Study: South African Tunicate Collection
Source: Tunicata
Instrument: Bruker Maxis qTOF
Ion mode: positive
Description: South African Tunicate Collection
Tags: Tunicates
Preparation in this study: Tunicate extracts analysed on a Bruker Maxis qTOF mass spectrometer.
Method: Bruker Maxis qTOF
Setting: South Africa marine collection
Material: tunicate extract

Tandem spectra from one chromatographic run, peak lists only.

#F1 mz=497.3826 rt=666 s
big peaks (>50%) at m/z 181.050, 199.060.
mid-size peaks (10-50%) at m/z 109.065, 135.046, 153.056, 182.048, 255.124, 471.807, 495.346.
small peaks (<10%) at m/z 125.060, 137.058, 200.062, 256.126, 311.183.

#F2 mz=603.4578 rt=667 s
big peaks (>50%) at m/z 603.456.
mid-size peaks (10-50%) at m/z 161.059, 295.194, 588.560, 601.475, 601.514.
small peaks (<10%) at m/z 243.054, 282.285, 335.284, 378.193, 518.368, 557.373, 600.449, 601.584.

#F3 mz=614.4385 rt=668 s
big peaks (>50%) at m/z 614.441.
mid-size peaks (10-50%) at m/z 390.191, 502.314.
small peaks (<10%) at m/z 121.099, 316.118, 334.116, 372.177, 391.193, 428.241, 503.318, 504.321, 570.563, 600.571, 612.589.

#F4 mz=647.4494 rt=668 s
big peaks (>50%) at m/z 647.452.
mid-size peaks (10-50%) at m/z 535.324.
small peaks (<10%) at m/z 109.095, 308.299, 311.315, 337.111, 423.200, 424.210, 536.334, 626.593, 628.604, 644.598, 645.479, 645.590.

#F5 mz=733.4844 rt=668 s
big peaks (>50%) at m/z 733.485.
mid-size peaks (10-50%) at m/z 184.076, 305.173, 383.219, 431.205, 449.216, 450.213, 561.343, 561.401, 562.344, 563.348, 621.361, 673.467, 674.472.

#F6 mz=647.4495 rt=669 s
big peaks (>50%) at m/z 647.450.
mid-size peaks (10-50%) at m/z 405.194, 423.198, 535.325, 536.330.
small peaks (<10%) at m/z 109.099, 337.104, 517.321, 610.583, 626.586, 628.606, 644.596, 645.490, 645.602.

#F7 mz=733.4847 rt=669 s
big peaks (>50%) at m/z 733.484.
mid-size peaks (10-50%) at m/z 181.051, 253.071, 271.080, 449.220, 495.324, 561.337, 673.470, 674.453, 730.518, 730.661, 731.546.
small peaks (<10%) at m/z 189.093, 621.360.

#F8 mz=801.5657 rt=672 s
big peaks (>50%) at m/z 801.568.
mid-size peaks (10-50%) at m/z 184.073, 291.081, 293.173, 618.550, 798.618, 799.596.
small peaks (<10%) at m/z 102.094, 104.105, 227.195, 745.492, 797.617, 797.666, 799.538.

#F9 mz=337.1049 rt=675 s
big peaks (>50%) at m/z 335.331, 337.107.
small peaks (<10%) at m/z 122.099, 224.128, 226.217, 256.264, 293.175, 293.209, 334.159, 335.230, 335.278.

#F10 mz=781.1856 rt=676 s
big peaks (>50%) at m/z 184.072, 781.185.
mid-size peaks (10-50%) at m/z 147.064, 168.080, 281.049, 333.171, 337.106, 341.022, 357.071.
small peaks (<10%) at m/z 149.047, 285.008, 299.061, 356.070, 778.570.

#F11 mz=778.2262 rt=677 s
big peaks (>50%) at m/z 184.072, 281.050, 333.172, 355.069, 371.099, 445.118, 446.128, 776.564.
mid-size peaks (10-50%) at m/z 223.064, 225.044, 359.023, 360.029, 372.101, 373.100.

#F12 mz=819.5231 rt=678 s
big peaks (>50%) at m/z 819.521.
mid-size peaks (10-50%) at m/z 184.074, 283.121, 305.102, 323.117, 759.492, 816.561, 817.484, 817.566.
small peaks (<10%) at m/z 105.072, 261.112, 362.156, 647.370, 707.387.

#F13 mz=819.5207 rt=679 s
big peaks (>50%) at m/z 819.522.
mid-size peaks (10-50%) at m/z 184.073, 259.099, 277.106, 283.119, 305.103, 323.114, 816.555, 817.563.
small peaks (<10%) at m/z 237.114, 306.103, 704.433, 759.511, 760.515.

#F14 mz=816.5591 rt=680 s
big peaks (>50%) at m/z 816.559.
mid-size peaks (10-50%) at m/z 146.981, 184.070, 231.099, 259.099, 305.101, 323.112, 362.156, 701.479, 705.421, 756.548, 759.500, 813.568, 814.552.

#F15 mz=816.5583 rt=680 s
big peaks (>50%) at m/z 816.562.
mid-size peaks (10-50%) at m/z 184.077, 277.105, 287.089, 305.101, 306.110, 323.111, 647.382, 699.474, 700.493, 754.552, 759.505, 760.505, 814.550.

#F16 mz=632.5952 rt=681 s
big peaks (>50%) at m/z 362.349, 409.188, 521.307, 523.329, 614.596, 629.522, 630.589.
mid-size peaks (10-50%) at m/z 185.115, 292.296, 586.603, 612.573, 629.394, 630.393, 632.599.

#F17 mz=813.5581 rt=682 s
big peaks (>50%) at m/z 323.115, 756.539, 813.560.
mid-size peaks (10-50%) at m/z 272.166, 287.090, 290.170, 293.170, 294.177, 305.107, 362.155, 363.163, 704.426, 757.536, 759.503.

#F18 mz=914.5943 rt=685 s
big peaks (>50%) at m/z 914.598.
mid-size peaks (10-50%) at m/z 354.166, 360.177, 418.190, 802.481, 854.582, 855.595, 856.593, 911.630, 912.646.
small peaks (<10%) at m/z 332.192, 400.174, 417.861, 438.194.

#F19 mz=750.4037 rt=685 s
big peaks (>50%) at m/z 709.382, 710.385, 711.379.
mid-size peaks (10-50%) at m/z 712.383, 748.532.
small peaks (<10%) at m/z 184.071, 275.241, 340.200, 654.334, 688.504, 695.357, 713.380, 736.577, 747.518.

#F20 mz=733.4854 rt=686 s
big peaks (>50%) at m/z 733.488.
mid-size peaks (10-50%) at m/z 279.088, 561.340, 673.466, 730.521.
small peaks (<10%) at m/z 207.103, 235.099, 261.076, 280.093, 297.098, 449.214, 621.361, 622.368, 674.468.

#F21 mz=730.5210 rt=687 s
big peaks (>50%) at m/z 279.087, 673.464, 730.524.
mid-size peaks (10-50%) at m/z 207.102, 233.081, 235.097, 261.073, 297.098, 449.215, 561.344, 562.347, 618.398, 621.359, 674.474.

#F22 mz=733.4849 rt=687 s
big peaks (>50%) at m/z 733.491.
mid-size peaks (10-50%) at m/z 279.088, 673.467, 730.526.
small peaks (<10%) at m/z 207.103, 251.094, 261.077, 297.099, 449.216, 561.340, 562.343, 621.363, 674.473, 731.529.

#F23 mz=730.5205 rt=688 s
big peaks (>50%) at m/z 279.089, 673.465, 730.527.
mid-size peaks (10-50%) at m/z 205.087, 207.101, 233.082, 235.096, 251.097, 261.076, 280.091, 561.344, 621.361, 674.471, 728.511.

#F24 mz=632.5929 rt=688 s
big peaks (>50%) at m/z 409.181, 465.247, 521.309, 522.318, 523.330, 630.595.
mid-size peaks (10-50%) at m/z 164.922, 261.149, 411.206, 591.447, 597.583, 615.591, 616.599, 629.493.

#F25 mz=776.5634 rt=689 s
big peaks (>50%) at m/z 776.568.
small peaks (<10%) at m/z 168.079, 184.077, 202.050, 237.168, 348.295, 391.331, 440.270, 553.390, 607.356, 716.525, 773.376, 774.362, 774.649.

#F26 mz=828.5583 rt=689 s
big peaks (>50%) at m/z 828.563.
mid-size peaks (10-50%) at m/z 288.162, 295.123, 328.153, 334.165, 374.159, 656.418, 768.540, 770.557.
small peaks (<10%) at m/z 233.154, 352.181, 658.428, 716.434, 826.600.

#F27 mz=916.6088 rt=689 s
big peaks (>50%) at m/z 914.598, 916.612.
mid-size peaks (10-50%) at m/z 321.137, 360.185, 378.187, 854.582, 856.595, 857.602.
small peaks (<10%) at m/z 275.129, 332.185, 354.174, 400.179, 418.185, 855.586.

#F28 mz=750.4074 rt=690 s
big peaks (>50%) at m/z 709.383.
mid-size peaks (10-50%) at m/z 710.386, 711.381, 712.384.
small peaks (<10%) at m/z 693.349, 713.385.

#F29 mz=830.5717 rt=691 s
big peaks (>50%) at m/z 828.560, 830.575.
mid-size peaks (10-50%) at m/z 277.112, 288.164, 306.167, 328.156, 334.166, 374.159, 656.412, 768.533, 769.541, 770.549.
small peaks (<10%) at m/z 716.437, 719.444.

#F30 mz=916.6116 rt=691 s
big peaks (>50%) at m/z 916.612.
mid-size peaks (10-50%) at m/z 321.135, 378.190, 856.590, 914.590.
small peaks (<10%) at m/z 315.184, 342.170, 360.179, 376.171, 382.161, 400.179, 797.571, 912.620, 913.610.

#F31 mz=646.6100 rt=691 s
big peaks (>50%) at m/z 644.601, 646.611.
mid-size peaks (10-50%) at m/z 211.059, 235.057, 245.119, 316.300, 342.315, 347.177, 423.196, 531.411, 535.327, 596.568, 626.586, 628.609.

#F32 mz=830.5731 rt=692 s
big peaks (>50%) at m/z 828.561, 830.576.
mid-size peaks (10-50%) at m/z 295.118, 334.165, 374.161, 770.546, 771.561.
small peaks (<10%) at m/z 249.113, 288.160, 306.172, 310.138, 352.179, 656.415, 768.540.

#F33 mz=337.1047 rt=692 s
big peaks (>50%) at m/z 337.107.
mid-size peaks (10-50%) at m/z 335.293.
small peaks (<10%) at m/z 139.117, 196.945, 321.307, 334.325, 334.371.

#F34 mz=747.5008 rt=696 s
big peaks (>50%) at m/z 709.383.
mid-size peaks (10-50%) at m/z 710.385, 711.381.
small peaks (<10%) at m/z 251.093, 693.350, 747.503.

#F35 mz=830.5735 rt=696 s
big peaks (>50%) at m/z 830.574.
mid-size peaks (10-50%) at m/z 295.117, 334.166, 770.552, 828.558.
small peaks (<10%) at m/z 270.142, 277.106, 288.159, 306.173, 316.159, 335.170, 352.178, 658.429, 769.549.

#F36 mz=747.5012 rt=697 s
big peaks (>50%) at m/z 709.382.
mid-size peaks (10-50%) at m/z 710.384, 711.380, 747.502.
small peaks (<10%) at m/z 251.092, 693.348.

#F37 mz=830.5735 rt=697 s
big peaks (>50%) at m/z 830.573.
mid-size peaks (10-50%) at m/z 277.108, 295.116, 334.166, 770.552, 828.557.
small peaks (<10%) at m/z 184.074, 288.159, 292.148, 658.432, 718.445, 771.553, 827.547, 828.670.

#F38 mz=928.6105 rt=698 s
big peaks (>50%) at m/z 928.612.
mid-size peaks (10-50%) at m/z 326.175, 372.182, 390.189, 756.456, 868.595, 869.600.
small peaks (<10%) at m/z 265.731, 345.193, 349.166, 757.464, 816.496, 870.622, 925.644.

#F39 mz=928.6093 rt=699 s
big peaks (>50%) at m/z 928.611.
mid-size peaks (10-50%) at m/z 354.173, 372.182, 390.196, 868.592.
small peaks (<10%) at m/z 344.189, 373.193, 408.203, 461.296, 696.458, 756.460, 757.480, 925.621, 926.634.

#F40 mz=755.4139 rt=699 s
big peaks (>50%) at m/z 711.380, 712.383.
mid-size peaks (10-50%) at m/z 710.383, 713.387.
small peaks (<10%) at m/z 695.349, 696.347, 714.386.

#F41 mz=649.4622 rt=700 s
big peaks (>50%) at m/z 647.452.
mid-size peaks (10-50%) at m/z 535.326, 646.612, 647.618, 649.461.
small peaks (<10%) at m/z 193.051, 211.062, 282.279, 311.072, 363.178, 423.195, 536.322, 590.462, 628.601.

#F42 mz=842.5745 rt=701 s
big peaks (>50%) at m/z 842.575.
mid-size peaks (10-50%) at m/z 282.151, 284.170, 300.161, 301.153, 318.170, 346.167, 347.170, 365.182, 611.405, 671.433, 730.443, 782.554, 783.559.

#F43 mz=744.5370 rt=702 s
big peaks (>50%) at m/z 709.381, 744.536.
mid-size peaks (10-50%) at m/z 233.080, 251.093, 262.145, 269.103, 308.150, 572.389, 575.354, 684.515, 687.479, 742.526.
small peaks (<10%) at m/z 205.086, 632.414.

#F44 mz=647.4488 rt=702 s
big peaks (>50%) at m/z 647.449.
mid-size peaks (10-50%) at m/z 211.060, 475.301, 535.322, 644.595, 645.603.
small peaks (<10%) at m/z 149.058, 347.178, 363.179, 423.200, 476.305, 587.424, 628.600, 629.606.

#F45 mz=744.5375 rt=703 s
big peaks (>50%) at m/z 251.091, 709.378, 744.537.
mid-size peaks (10-50%) at m/z 205.085, 269.102, 308.148, 632.411, 684.518, 685.518, 742.523.
small peaks (<10%) at m/z 252.095, 463.229, 572.393, 687.479.

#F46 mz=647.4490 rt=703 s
big peaks (>50%) at m/z 647.448.
mid-size peaks (10-50%) at m/z 475.300, 535.316, 628.601, 629.606, 644.591, 645.501, 645.598.
small peaks (<10%) at m/z 211.059, 282.277, 425.210, 476.300, 598.596, 645.684.

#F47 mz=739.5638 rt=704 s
big peaks (>50%) at m/z 308.145, 739.557.
mid-size peaks (10-50%) at m/z 233.084, 244.133, 251.091, 262.139, 570.381, 572.387, 575.426, 576.429, 631.396, 682.494, 684.513, 737.497.

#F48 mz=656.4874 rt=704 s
big peaks (>50%) at m/z 179.071, 225.077, 549.339, 656.491.
mid-size peaks (10-50%) at m/z 197.082, 207.063, 377.195, 419.207, 434.241, 437.207, 467.332, 469.337, 489.321, 601.431.

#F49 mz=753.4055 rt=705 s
big peaks (>50%) at m/z 709.379, 710.383, 711.380.
mid-size peaks (10-50%) at m/z 693.350, 712.380, 713.383.
small peaks (<10%) at m/z 341.017, 695.346, 749.516, 750.509, 751.516.

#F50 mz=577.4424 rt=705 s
big peaks (>50%) at m/z 577.444.
mid-size peaks (10-50%) at m/z 290.277, 295.186, 575.382, 575.424.
small peaks (<10%) at m/z 133.089, 142.933, 292.300, 296.295, 322.309, 355.218, 465.352, 535.396, 562.554.

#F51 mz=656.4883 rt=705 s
big peaks (>50%) at m/z 225.077, 549.338, 656.485.
mid-size peaks (10-50%) at m/z 161.058, 179.070, 197.082, 207.066, 432.229, 437.217, 467.337, 489.318, 544.362, 546.375, 601.440.

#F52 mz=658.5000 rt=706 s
big peaks (>50%) at m/z 225.077, 658.502.
mid-size peaks (10-50%) at m/z 161.060, 179.071, 207.067, 226.081, 243.087, 377.194, 437.215, 489.322, 546.377, 549.341, 601.446, 656.488.

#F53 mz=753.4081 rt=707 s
big peaks (>50%) at m/z 709.381, 710.386, 711.381.
mid-size peaks (10-50%) at m/z 320.148, 712.383, 713.390, 749.521.
small peaks (<10%) at m/z 233.085, 256.136, 299.062, 584.388, 644.422, 690.523, 694.346.

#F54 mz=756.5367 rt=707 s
big peaks (>50%) at m/z 756.538.
mid-size peaks (10-50%) at m/z 320.151.
small peaks (<10%) at m/z 256.131, 274.146, 302.140, 359.032, 472.273, 503.104, 584.393, 585.400, 696.519, 697.517, 711.374, 712.380.

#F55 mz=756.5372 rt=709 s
big peaks (>50%) at m/z 756.536.
mid-size peaks (10-50%) at m/z 320.149, 584.387, 644.412, 696.512.
small peaks (<10%) at m/z 256.133, 274.143, 299.061, 302.139, 321.152, 472.268, 473.266, 585.394, 697.518.

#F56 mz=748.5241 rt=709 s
big peaks (>50%) at m/z 709.375, 748.524.
mid-size peaks (10-50%) at m/z 688.499, 710.380, 711.378, 712.381.
small peaks (<10%) at m/z 251.093, 274.146, 442.281, 450.288, 562.401, 674.521, 689.516, 746.528.

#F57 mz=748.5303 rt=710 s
big peaks (>50%) at m/z 709.379, 748.530.
mid-size peaks (10-50%) at m/z 251.090, 320.151, 450.281, 576.381, 666.530, 688.514, 710.382, 711.378, 745.560.
small peaks (<10%) at m/z 182.083, 256.136, 554.413.

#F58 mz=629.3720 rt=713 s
big peaks (>50%) at m/z 629.374.
mid-size peaks (10-50%) at m/z 582.562, 626.498.
small peaks (<10%) at m/z 164.920, 282.279, 296.288, 525.346, 551.356, 585.328, 596.575, 612.571, 614.589, 627.495.

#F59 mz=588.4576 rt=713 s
big peaks (>50%) at m/z 588.460.
mid-size peaks (10-50%) at m/z 188.158, 282.282, 544.549, 574.561.
small peaks (<10%) at m/z 121.102, 164.926, 278.290, 292.298, 294.276, 304.300, 330.320, 517.540, 586.477.

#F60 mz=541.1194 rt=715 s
big peaks (>50%) at m/z 541.120.
mid-size peaks (10-50%) at m/z 299.068, 301.059.
small peaks (<10%) at m/z 185.050, 281.069, 284.229, 300.067, 418.046, 505.104, 506.090.

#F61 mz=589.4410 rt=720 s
big peaks (>50%) at m/z 574.560.
mid-size peaks (10-50%) at m/z 191.183, 240.966, 282.282, 292.298, 304.307, 310.315, 317.312, 330.311, 347.155, 526.529, 544.547, 575.563, 586.354.

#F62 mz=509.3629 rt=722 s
big peaks (>50%) at m/z 509.366.
small peaks (<10%) at m/z 232.118, 254.243, 344.694, 507.333.

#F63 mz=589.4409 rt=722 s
big peaks (>50%) at m/z 574.556, 589.441.
mid-size peaks (10-50%) at m/z 164.919, 266.289, 280.286, 282.281, 290.288, 316.292, 474.305, 544.542, 545.549, 574.298, 586.446, 587.425.

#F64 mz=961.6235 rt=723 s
big peaks (>50%) at m/z 958.663, 961.628.
mid-size peaks (10-50%) at m/z 321.134, 331.120, 349.127, 367.141, 371.163, 388.180, 462.272, 898.630, 901.615, 903.606, 957.656, 959.665.

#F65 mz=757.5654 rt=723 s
big peaks (>50%) at m/z 757.572.
mid-size peaks (10-50%) at m/z 223.061, 371.104.
small peaks (<10%) at m/z 207.028, 266.993, 355.072, 361.261, 380.757, 403.251, 515.384, 516.368, 645.446, 691.526, 740.673.

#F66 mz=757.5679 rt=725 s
big peaks (>50%) at m/z 757.572.
mid-size peaks (10-50%) at m/z 371.104, 515.382, 645.449, 692.520.
small peaks (<10%) at m/z 225.045, 299.067, 355.080, 403.262, 431.257, 448.253, 515.470, 561.396, 713.401.

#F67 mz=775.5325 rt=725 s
big peaks (>50%) at m/z 775.534.
mid-size peaks (10-50%) at m/z 184.074, 663.412, 664.420.
small peaks (<10%) at m/z 551.297, 589.551, 614.561, 665.415, 719.481, 772.683.

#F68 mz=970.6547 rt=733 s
big peaks (>50%) at m/z 970.657.
mid-size peaks (10-50%) at m/z 400.172, 418.185, 419.185, 910.645, 911.634.
small peaks (<10%) at m/z 351.114, 372.170, 738.491, 798.503, 798.608, 799.525, 800.524, 858.527.

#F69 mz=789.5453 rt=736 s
big peaks (>50%) at m/z 789.552.
mid-size peaks (10-50%) at m/z 207.101, 279.087, 677.422, 678.455, 786.588, 787.596.
small peaks (<10%) at m/z 235.100, 280.092, 506.286, 674.459, 675.467, 678.436, 679.441.

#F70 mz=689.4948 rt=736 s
big peaks (>50%) at m/z 689.503.
mid-size peaks (10-50%) at m/z 465.251, 466.242, 577.375, 578.373, 687.522.
small peaks (<10%) at m/z 142.942, 646.983, 686.649.

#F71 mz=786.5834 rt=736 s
big peaks (>50%) at m/z 786.583.
mid-size peaks (10-50%) at m/z 207.103, 235.100, 236.098, 279.085, 417.299, 505.279, 548.397, 617.399, 674.463, 677.425, 678.432, 729.538, 784.578.

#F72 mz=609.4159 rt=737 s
big peaks (>50%) at m/z 609.420.
small peaks (<10%) at m/z 282.282, 296.295, 316.305, 330.325, 365.142, 369.210, 441.224, 558.573, 588.569, 589.581, 606.585, 607.473, 607.586.

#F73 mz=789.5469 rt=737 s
big peaks (>50%) at m/z 789.552.
mid-size peaks (10-50%) at m/z 279.087, 677.421, 786.586, 787.592.
small peaks (<10%) at m/z 235.100, 505.276, 565.304, 617.406, 618.401, 674.468, 678.437, 679.447, 786.066.

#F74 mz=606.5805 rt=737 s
big peaks (>50%) at m/z 606.584.
mid-size peaks (10-50%) at m/z 143.016, 296.297, 441.222, 558.560, 559.564, 586.555, 587.432, 588.569, 589.578, 604.577.
small peaks (<10%) at m/z 310.308, 587.560, 603.469.

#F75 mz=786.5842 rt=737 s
big peaks (>50%) at m/z 677.427, 786.585.
mid-size peaks (10-50%) at m/z 122.097, 235.097, 251.093, 279.088, 617.409, 674.462, 675.457, 678.438, 729.538, 730.539, 783.570, 784.581.

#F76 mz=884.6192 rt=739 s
big peaks (>50%) at m/z 884.622.
mid-size peaks (10-50%) at m/z 302.188, 328.155, 374.161, 772.488, 774.490, 824.596, 825.596, 826.590.
small peaks (<10%) at m/z 136.112, 266.859, 318.174, 392.178, 832.714.

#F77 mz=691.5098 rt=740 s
big peaks (>50%) at m/z 689.495, 691.514.
mid-size peaks (10-50%) at m/z 577.379, 579.388.
small peaks (<10%) at m/z 317.332, 366.222, 447.259, 449.250, 466.254, 467.263, 578.373, 580.397, 581.389, 688.532.

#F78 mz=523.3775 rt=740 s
big peaks (>50%) at m/z 523.384.
small peaks (<10%) at m/z 142.937, 146.944, 249.223, 270.229, 521.268.

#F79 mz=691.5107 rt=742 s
big peaks (>50%) at m/z 691.511.
mid-size peaks (10-50%) at m/z 579.384, 689.498.
small peaks (<10%) at m/z 184.077, 203.180, 266.287, 449.255, 465.242, 467.268, 468.256, 505.302, 577.366, 580.383, 581.403.

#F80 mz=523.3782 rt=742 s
big peaks (>50%) at m/z 523.381.
small peaks (<10%) at m/z 142.064, 428.194, 521.325.

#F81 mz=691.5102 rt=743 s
big peaks (>50%) at m/z 691.509.
mid-size peaks (10-50%) at m/z 467.258, 579.382, 580.386, 689.492.
small peaks (<10%) at m/z 355.136, 403.241, 465.243, 466.242, 468.259, 559.359, 577.370, 578.379, 581.386.

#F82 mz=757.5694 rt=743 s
big peaks (>50%) at m/z 757.562.
mid-size peaks (10-50%) at m/z 431.246, 432.242, 433.236, 498.376, 500.389, 515.381, 533.316, 645.437, 646.439.
small peaks (<10%) at m/z 516.374, 544.362, 712.361, 756.065.

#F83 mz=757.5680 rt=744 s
big peaks (>50%) at m/z 757.559.
mid-size peaks (10-50%) at m/z 498.373, 515.377, 645.432, 646.443.
small peaks (<10%) at m/z 177.124, 403.257, 404.236, 407.217, 431.249, 432.232, 500.381, 516.376, 754.559.

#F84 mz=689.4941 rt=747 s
big peaks (>50%) at m/z 689.497.
mid-size peaks (10-50%) at m/z 465.246, 577.369, 578.374.
small peaks (<10%) at m/z 421.247, 447.238, 466.249, 467.253, 579.388, 580.375, 619.530, 655.536, 687.436, 687.625.

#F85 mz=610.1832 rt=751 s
big peaks (>50%) at m/z 285.010, 355.071, 356.074, 610.185.
mid-size peaks (10-50%) at m/z 147.065, 149.046, 221.085, 239.096, 267.003, 281.050, 299.062, 400.985, 606.583, 607.585.

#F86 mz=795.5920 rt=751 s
big peaks (>50%) at m/z 795.600.
mid-size peaks (10-50%) at m/z 184.073, 550.701, 574.332, 575.340, 686.460, 687.460, 791.566, 792.551, 793.564.
small peaks (<10%) at m/z 181.048, 280.090, 406.153, 793.548.

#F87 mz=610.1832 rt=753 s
big peaks (>50%) at m/z 285.011, 355.073, 610.187.
mid-size peaks (10-50%) at m/z 147.067, 149.046, 221.087, 239.097, 240.100, 267.001, 281.053, 286.010, 299.063, 356.069, 606.583.

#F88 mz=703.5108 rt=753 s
big peaks (>50%) at m/z 703.515.
mid-size peaks (10-50%) at m/z 479.264, 591.392, 592.392.
small peaks (<10%) at m/z 323.333, 349.120, 367.141, 461.261, 480.275, 481.265, 593.395, 637.479, 638.500, 701.539.

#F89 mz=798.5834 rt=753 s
big peaks (>50%) at m/z 798.589.
mid-size peaks (10-50%) at m/z 686.452, 687.482.
small peaks (<10%) at m/z 184.074, 381.229, 574.343, 575.351, 630.392, 795.549, 795.605, 795.697, 796.483, 796.600.

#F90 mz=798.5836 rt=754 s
big peaks (>50%) at m/z 798.585.
mid-size peaks (10-50%) at m/z 184.073, 686.461, 687.467.
small peaks (<10%) at m/z 134.108, 379.254, 574.338, 663.508, 664.506, 688.483, 757.981, 794.861, 795.584, 796.521.

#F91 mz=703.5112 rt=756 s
big peaks (>50%) at m/z 703.510.
mid-size peaks (10-50%) at m/z 591.385.
small peaks (<10%) at m/z 349.131, 367.135, 392.284, 461.248, 479.258, 480.264, 517.313, 592.388, 593.391, 647.442.
